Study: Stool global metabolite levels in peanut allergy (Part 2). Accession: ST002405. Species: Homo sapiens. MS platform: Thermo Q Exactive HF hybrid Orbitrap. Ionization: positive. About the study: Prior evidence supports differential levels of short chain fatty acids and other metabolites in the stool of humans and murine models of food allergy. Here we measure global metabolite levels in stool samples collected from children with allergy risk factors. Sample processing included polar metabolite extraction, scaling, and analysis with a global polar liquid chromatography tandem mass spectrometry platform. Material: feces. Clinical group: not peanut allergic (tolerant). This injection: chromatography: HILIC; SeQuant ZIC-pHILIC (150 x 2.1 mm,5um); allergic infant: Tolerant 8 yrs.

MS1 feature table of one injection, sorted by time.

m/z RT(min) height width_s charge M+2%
118.0867 4.50 4.3e5 29 - -
246.1344 4.50 2.4e5 21 - -
268.1189 4.50 2.1e5 37 - -
127.0869 4.50 1.7e5 14 - -
232.1179 4.50 1.4e5 29 - -
140.0710 4.50 1.4e5 34 - -
106.0327 4.50 1.4e5 15 - -
186.1492 4.50 1.3e5 29 - -
246.1698 4.52 2.2e5 19 - -
88.0763 4.54 8.8e5 16 - -
159.1132 4.54 5.9e5 24 - -
269.1138 4.54 3.5e5 41 - -
243.1346 4.54 3.3e5 11 - -
238.1067 4.54 3.0e5 39 - -
237.1233 4.54 2.9e5 38 - -
238.1291 4.54 2.0e5 7 - -
227.1394 4.54 1.9e5 33 - -
172.1085 4.54 1.9e5 18 - -
236.1038 4.54 1.5e5 36 - -
144.0660 4.54 1.4e5 20 - -
221.0923 4.54 1.4e5 23 - -
214.1076 4.56 8.3e5 57 - -
252.1232 4.56 4.0e5 34 1 -
204.1233 4.56 2.8e5 32 - -
227.1113 4.56 1.7e5 29 - -
86.0973 4.56 1.5e5 9 - -
306.1197 4.56 1.4e5 22 - -
135.1019 4.58 5.8e5 29 - -
248.1849 4.58 3.3e5 11 - -
128.1074 4.58 2.2e5 25 - -
204.1425 4.58 1.5e5 15 - -
204.0692 4.60 3.9e5 30 - -
191.0454 4.60 3.4e5 34 - -
246.1709 4.60 2.2e5 9 - -
223.1079 4.60 2.2e5 20 - -
132.0853 4.60 1.7e5 19 - -
230.1581 4.62 3.9e5 26 - -
213.1486 4.62 3.5e5 19 - -
154.0867 4.62 3.4e5 48 - -
246.1327 4.62 2.5e5 52 - -
